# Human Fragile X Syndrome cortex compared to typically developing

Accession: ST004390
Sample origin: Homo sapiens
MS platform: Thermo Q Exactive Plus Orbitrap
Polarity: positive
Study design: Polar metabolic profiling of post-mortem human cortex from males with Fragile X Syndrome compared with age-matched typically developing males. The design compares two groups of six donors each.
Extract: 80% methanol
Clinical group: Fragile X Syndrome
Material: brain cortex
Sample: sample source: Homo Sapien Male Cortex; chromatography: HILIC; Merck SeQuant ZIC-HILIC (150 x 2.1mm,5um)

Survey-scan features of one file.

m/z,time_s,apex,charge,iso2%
86.072,283,4.2e5,-,-
228.122,283,3.0e5,-,-
152.022,283,2.2e5,-,-
366.151,283,1.5e5,-,-
107.071,283,8.7e4,-,-
241.179,285,7.0e4,-,-
185.111,286,6.2e5,-,-
292.102,286,9.6e4,-,-
142.123,286,9.0e4,-,-
279.101,286,8.5e4,-,-
114.075,287,5.4e5,-,-
114.055,287,5.3e5,-,-
90.055,287,5.2e5,-,-
114.027,287,3.7e5,-,-
116.073,287,2.6e5,-,-
120.076,287,2.5e5,-,-
166.078,287,2.4e5,-,-
85.051,287,1.2e5,-,-
210.079,287,8.8e4,-,-
256.263,287,6.8e4,-,-
114.059,289,4.5e5,-,-
416.212,289,3.3e5,-,-
119.073,289,1.2e5,-,-
72.045,289,9.6e4,-,-
211.105,289,7.0e4,-,-
76.076,289,4.5e4,-,-
325.154,290,4.7e5,1,-
144.065,290,4.4e5,-,-
298.114,290,2.8e5,-,-
105.070,290,9.8e4,-,-
171.100,290,9.6e4,-,-
316.284,290,7.7e4,-,-
172.133,290,6.4e4,-,-
150.058,290,6.2e4,-,-
250.051,292,5.8e5,-,-
114.053,292,4.7e5,-,-
210.050,292,4.3e5,1,-
267.058,292,1.8e5,-,-
454.119,292,1.8e5,-,-
134.081,292,1.8e5,-,-
181.053,292,1.3e5,-,-
193.095,292,1.3e5,-,-
89.071,292,1.0e5,-,-
536.393,292,9.9e4,-,-
226.082,292,8.1e4,-,-
227.101,292,7.9e4,-,-
142.097,292,6.5e4,-,-
138.043,293,6.5e5,-,-
143.082,293,5.7e5,-,-
107.049,293,5.1e5,-,-
120.085,293,4.6e5,-,-
121.078,293,2.6e5,-,-
276.180,293,1.7e5,-,-
190.086,293,1.6e5,-,-
259.147,293,1.5e5,-,-
144.081,293,1.5e5,-,-
120.087,293,1.5e5,-,-
214.099,293,1.2e5,-,-
117.102,293,1.2e5,-,-
140.071,293,1.1e5,-,-
121.065,293,1.0e5,-,-
77.039,293,9.8e4,-,-
165.076,293,9.5e4,-,-
82.066,293,8.3e4,-,-
148.076,293,8.1e4,-,-
211.200,293,7.6e4,-,-
227.138,293,6.5e4,-,-
120.085,295,5.1e5,-,-
104.058,295,4.8e5,-,-
132.065,295,3.4e5,-,-
84.081,295,3.3e5,-,-
200.128,295,3.2e5,-,-
276.126,295,2.9e5,-,-
167.083,295,2.2e5,-,-
102.047,295,2.0e5,-,-
93.070,295,1.8e5,-,-
119.069,295,1.6e5,-,-
120.088,295,1.4e5,-,-
192.102,295,1.2e5,-,-
231.170,295,1.2e5,-,-
79.055,295,1.1e5,-,-
269.074,295,9.7e4,-,-
158.117,295,9.6e4,-,-
286.237,295,7.0e4,-,-
166.080,296,4.3e5,-,-
120.077,296,3.9e5,-,-
272.160,296,9.8e4,-,-
200.092,296,9.2e4,-,-
188.129,296,6.0e4,-,-
250.104,297,6.6e5,1,-
246.145,297,4.7e5,-,-
259.049,297,3.1e5,-,-
108.045,297,2.1e5,-,-
231.054,297,1.7e5,-,-
159.149,297,1.2e5,-,-
483.127,297,8.1e4,-,-
245.076,297,8.0e4,-,-
284.160,297,7.9e4,-,-
146.081,299,3.6e5,-,-
268.126,299,1.4e5,-,-
